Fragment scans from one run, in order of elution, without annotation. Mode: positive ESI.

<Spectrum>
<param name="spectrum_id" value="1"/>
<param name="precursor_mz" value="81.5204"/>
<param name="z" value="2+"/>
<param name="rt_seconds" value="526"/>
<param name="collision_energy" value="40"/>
<m_z>50.6879 56.9651 67.5100 76.5153 84.4105 117.0749</m_z>
<height>0.08 1.00 0.44 0.20 0.09 0.08</height>
</Spectrum>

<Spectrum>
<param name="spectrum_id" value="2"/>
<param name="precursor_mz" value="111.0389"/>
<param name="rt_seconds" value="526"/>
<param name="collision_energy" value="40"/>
<m_z>56.9651 72.9372 86.0180 87.0040 88.0041 88.0231 96.0095 97.0095 97.0283</m_z>
<height>0.25 0.11 0.05 1.00 0.10 0.06 0.27 0.18 0.04</height>
</Spectrum>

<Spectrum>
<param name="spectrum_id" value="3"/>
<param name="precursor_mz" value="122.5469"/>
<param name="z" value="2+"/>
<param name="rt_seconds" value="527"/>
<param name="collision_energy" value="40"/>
<m_z>56.9651 58.5048 67.5100 70.0126 76.5151 79.0177 79.5197 85.5204 88.0231 88.5248 90.5259 97.0285 99.5309</m_z>
<height>0.90 0.11 0.42 0.07 0.43 0.82 0.03 0.06 1.00 0.05 0.04 0.08 0.04</height>
</Spectrum>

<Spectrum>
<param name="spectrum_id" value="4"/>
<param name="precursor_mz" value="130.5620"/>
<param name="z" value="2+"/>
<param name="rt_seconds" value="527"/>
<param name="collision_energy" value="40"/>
<m_z>56.9651 60.0448 76.5151 77.9988 85.5204 86.0065 86.5056 87.0040 87.5057 88.0043 88.0231 96.0094 97.0096 97.0284 98.5121 99.5121 106.0147 113.9634 115.9638 116.9722 133.9742</m_z>
<height>0.07 0.04 0.15 0.04 0.14 0.03 0.04 1.00 0.06 0.17 0.09 0.29 0.40 0.06 0.11 0.06 0.05 0.15 0.06 0.03 0.06</height>
</Spectrum>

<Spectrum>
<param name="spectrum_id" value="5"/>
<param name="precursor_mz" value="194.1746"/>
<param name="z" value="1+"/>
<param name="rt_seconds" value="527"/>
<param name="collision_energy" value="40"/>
<m_z>58.0653 92.0762 135.0436 180.0570</m_z>
<height>0.29 0.17 1.00 0.13</height>
</Spectrum>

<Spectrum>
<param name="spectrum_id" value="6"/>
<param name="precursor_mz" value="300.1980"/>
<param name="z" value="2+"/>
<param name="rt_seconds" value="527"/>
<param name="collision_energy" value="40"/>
<m_z>57.5734 154.1127 171.8157 179.0377 193.1384 194.2490 197.0485 277.0041 538.3696</m_z>
<height>0.45 0.47 0.52 1.00 0.53 0.41 0.72 0.49 0.56</height>
</Spectrum>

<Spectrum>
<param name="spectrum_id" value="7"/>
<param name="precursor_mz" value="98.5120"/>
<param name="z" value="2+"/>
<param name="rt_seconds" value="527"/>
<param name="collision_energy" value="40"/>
<m_z>54.0577 56.9651 57.0451 67.5100 71.0492 72.0445 72.9374 75.5396 76.5151 87.0040 88.0232 92.0761 96.0092 101.3773 107.8797 113.9635 116.9949 117.0714 126.1575 131.9742 140.9785 152.3408</m_z>
<height>0.07 0.86 0.28 0.12 0.10 0.12 0.07 0.07 0.34 1.00 0.13 0.08 0.11 0.07 0.07 0.48 0.08 0.07 0.06 0.29 0.08 0.07</height>
</Spectrum>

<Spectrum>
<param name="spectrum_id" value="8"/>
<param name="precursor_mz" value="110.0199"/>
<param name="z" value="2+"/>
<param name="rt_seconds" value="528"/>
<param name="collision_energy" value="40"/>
<m_z>56.9651 72.9371 76.5149 77.9988 87.0040 87.5056 90.9474 96.0094 97.0094 98.5121 113.9634 131.9740</m_z>
<height>0.03 0.04 0.03 0.04 1.00 0.05 0.03 0.27 0.04 0.06 0.30 0.18</height>
</Spectrum>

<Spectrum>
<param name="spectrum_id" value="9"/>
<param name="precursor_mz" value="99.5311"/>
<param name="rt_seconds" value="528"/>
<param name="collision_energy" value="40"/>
<m_z>56.9651 62.9799 79.0176 88.0231</m_z>
<height>1.00 0.12 0.19 0.27</height>
</Spectrum>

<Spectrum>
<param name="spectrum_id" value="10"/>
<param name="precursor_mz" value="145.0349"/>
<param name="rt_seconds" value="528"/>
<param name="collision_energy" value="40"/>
<m_z>56.9651 60.9865 62.9292 78.9970 84.9596 90.0198 97.0077 99.0032 102.9703 121.9661 122.0191 145.0355</m_z>
<height>0.04 0.03 0.25 0.07 0.14 0.04 0.30 0.04 0.04 0.36 1.00 0.04</height>
</Spectrum>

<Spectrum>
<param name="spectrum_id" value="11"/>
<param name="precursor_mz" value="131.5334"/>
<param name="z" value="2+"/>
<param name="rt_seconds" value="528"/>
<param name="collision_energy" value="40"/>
<m_z>56.9651 60.0446 76.5151 77.0128 85.5204 86.0181 87.0040 87.5058 88.0041 88.0231 89.0019 96.0092 97.0096 97.0285 98.0071 98.5120 99.5121 106.0146 108.5174 113.9634 115.9639 133.9744</m_z>
<height>0.22 0.10 0.50 0.12 0.44 0.11 0.87 0.08 0.52 0.32 0.11 0.23 1.00 0.20 0.26 0.10 0.16 0.14 0.13 0.16 0.18 0.14</height>
</Spectrum>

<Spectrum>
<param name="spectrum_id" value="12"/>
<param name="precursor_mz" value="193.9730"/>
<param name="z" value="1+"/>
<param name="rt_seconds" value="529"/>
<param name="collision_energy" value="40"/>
<m_z>64.0860 107.0497 135.0436</m_z>
<height>0.12 0.18 1.00</height>
</Spectrum>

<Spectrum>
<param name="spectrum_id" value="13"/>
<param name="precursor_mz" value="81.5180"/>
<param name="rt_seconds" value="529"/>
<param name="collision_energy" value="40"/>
<m_z>56.9651 67.5101 70.2028 76.5151</m_z>
<height>1.00 0.33 0.07 0.45</height>
</Spectrum>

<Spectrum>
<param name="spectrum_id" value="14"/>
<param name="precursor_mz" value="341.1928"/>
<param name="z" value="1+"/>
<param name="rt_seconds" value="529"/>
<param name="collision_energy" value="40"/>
<m_z>63.2611 81.3934 98.5015 131.5029 170.3658 173.3617 184.4460 211.9403 341.1967</m_z>
<height>0.66 0.65 0.76 0.70 0.70 0.81 0.75 0.75 1.00</height>
</Spectrum>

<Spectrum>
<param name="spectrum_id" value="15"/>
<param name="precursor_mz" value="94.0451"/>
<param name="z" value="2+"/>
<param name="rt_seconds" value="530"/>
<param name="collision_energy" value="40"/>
<m_z>59.5213 68.5265 71.0291 71.5297 72.0279 80.0343 80.5351 81.0331 82.5370 100.0242</m_z>
<height>0.22 0.14 1.00 0.13 0.06 0.51 0.07 0.04 0.09 0.04</height>
</Spectrum>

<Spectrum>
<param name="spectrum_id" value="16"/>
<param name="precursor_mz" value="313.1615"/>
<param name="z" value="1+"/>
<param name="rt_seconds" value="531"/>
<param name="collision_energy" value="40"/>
<m_z>92.1010 202.1336 266.9077 313.1608</m_z>
<height>0.69 0.46 0.58 1.00</height>
</Spectrum>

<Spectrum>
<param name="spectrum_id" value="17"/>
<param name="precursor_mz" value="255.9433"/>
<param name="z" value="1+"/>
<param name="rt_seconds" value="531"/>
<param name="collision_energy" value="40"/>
<m_z>51.3759 55.7943 67.8059 74.3529 84.9598 85.5534 137.1251 145.7101</m_z>
<height>0.63 0.60 0.67 0.75 1.00 0.56 0.61 0.65</height>
</Spectrum>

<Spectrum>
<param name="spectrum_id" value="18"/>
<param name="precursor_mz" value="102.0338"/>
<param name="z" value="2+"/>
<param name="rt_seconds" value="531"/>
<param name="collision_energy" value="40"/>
<m_z>56.9651 58.5049 60.0447 67.5100 76.5152 79.0179 85.5205 88.0231 97.0286</m_z>
<height>1.00 0.09 0.12 0.50 0.44 0.23 0.11 0.38 0.03</height>
</Spectrum>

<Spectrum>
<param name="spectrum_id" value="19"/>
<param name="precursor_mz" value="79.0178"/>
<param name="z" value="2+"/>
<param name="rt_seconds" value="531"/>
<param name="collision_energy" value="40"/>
<m_z>52.0185 56.9651 57.0777 60.0446 67.5102 76.5153 100.1572 100.2086 119.8259 152.6380 156.9926</m_z>
<height>0.09 1.00 0.08 0.17 0.17 0.15 0.09 0.09 0.08 0.08 0.09</height>
</Spectrum>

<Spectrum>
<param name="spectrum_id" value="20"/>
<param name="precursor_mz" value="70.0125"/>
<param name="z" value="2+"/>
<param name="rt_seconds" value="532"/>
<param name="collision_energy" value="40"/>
<m_z>56.7769 112.5599</m_z>
<height>1.00 0.99</height>
</Spectrum>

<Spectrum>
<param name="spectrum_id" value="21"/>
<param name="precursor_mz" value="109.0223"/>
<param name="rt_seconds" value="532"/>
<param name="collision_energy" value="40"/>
<m_z>72.9371 77.9987 86.0065 87.0040 90.9478 96.0095</m_z>
<height>0.05 0.06 0.12 1.00 0.04 0.24</height>
</Spectrum>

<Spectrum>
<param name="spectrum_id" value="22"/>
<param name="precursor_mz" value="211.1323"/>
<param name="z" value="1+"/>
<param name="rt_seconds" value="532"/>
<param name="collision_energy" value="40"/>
<m_z>57.8939 88.9527 92.0840 119.0602</m_z>
<height>0.18 1.00 0.17 0.24</height>
</Spectrum>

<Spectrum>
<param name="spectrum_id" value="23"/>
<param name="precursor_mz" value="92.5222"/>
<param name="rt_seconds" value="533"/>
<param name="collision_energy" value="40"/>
<m_z>54.0773 54.6731 60.9580 64.0847</m_z>
<height>0.37 0.39 1.00 0.39</height>
</Spectrum>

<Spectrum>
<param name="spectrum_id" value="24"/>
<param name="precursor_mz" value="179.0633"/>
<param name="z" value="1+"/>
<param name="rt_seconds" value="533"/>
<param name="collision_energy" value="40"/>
<m_z>56.9651 126.8390 136.0215 164.0395 179.0635</m_z>
<height>0.40 0.03 0.17 0.26 1.00</height>
</Spectrum>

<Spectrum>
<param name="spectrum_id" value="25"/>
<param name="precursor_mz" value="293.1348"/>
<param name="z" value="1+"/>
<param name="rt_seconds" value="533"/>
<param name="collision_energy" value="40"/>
<m_z>92.0820 102.1113 143.9739 293.1352</m_z>
<height>0.22 0.22 0.20 1.00</height>
</Spectrum>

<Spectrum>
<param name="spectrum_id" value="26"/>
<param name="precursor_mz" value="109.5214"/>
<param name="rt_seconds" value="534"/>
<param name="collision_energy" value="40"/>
<m_z>72.9372 77.9986 86.0066 87.0040 90.9477 96.0095</m_z>
<height>0.06 0.05 0.05 1.00 0.04 0.27</height>
</Spectrum>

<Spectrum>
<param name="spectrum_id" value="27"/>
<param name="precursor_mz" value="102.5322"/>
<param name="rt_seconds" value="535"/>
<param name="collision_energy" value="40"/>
<m_z>56.9651 61.0398 79.0179 88.0231 97.0286</m_z>
<height>1.00 0.05 0.26 0.37 0.03</height>
</Spectrum>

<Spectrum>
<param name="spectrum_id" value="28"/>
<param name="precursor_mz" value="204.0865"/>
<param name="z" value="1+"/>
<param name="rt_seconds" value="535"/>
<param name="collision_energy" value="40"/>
<m_z>60.0446 64.0631 84.9596 87.0298 105.1243 123.1584 139.9826</m_z>
<height>0.38 0.39 1.00 0.36 0.48 0.40 0.51</height>
</Spectrum>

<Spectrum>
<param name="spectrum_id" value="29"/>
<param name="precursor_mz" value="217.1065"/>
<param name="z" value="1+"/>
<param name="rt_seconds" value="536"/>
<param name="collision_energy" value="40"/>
<m_z>55.0546 83.0491 89.0600 101.0599 111.0439 113.0596 129.0544 155.0701 173.0811 176.9711 193.8466 217.1054</m_z>
<height>0.57 0.81 0.07 0.36 0.72 0.10 0.15 0.82 1.00 0.07 0.07 0.55</height>
</Spectrum>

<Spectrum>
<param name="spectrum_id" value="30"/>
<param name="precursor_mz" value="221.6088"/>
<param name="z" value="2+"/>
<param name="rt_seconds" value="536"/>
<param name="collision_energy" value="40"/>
<m_z>56.9653 70.8510 72.0076 75.3032 91.9998 103.9898 132.0437 192.0898 201.0961 210.1005</m_z>
<height>0.50 0.50 0.60 0.57 0.44 0.49 0.59 1.00 0.85 0.73</height>
</Spectrum>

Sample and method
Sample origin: Canis lupus familiaris
Mass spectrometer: Thermo Q Exactive Orbitrap
This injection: material: serum; chromatography: Reversed phase; ACE Excel 2 C18-PFP (100 x 2.1mm, 2um)
Dataset: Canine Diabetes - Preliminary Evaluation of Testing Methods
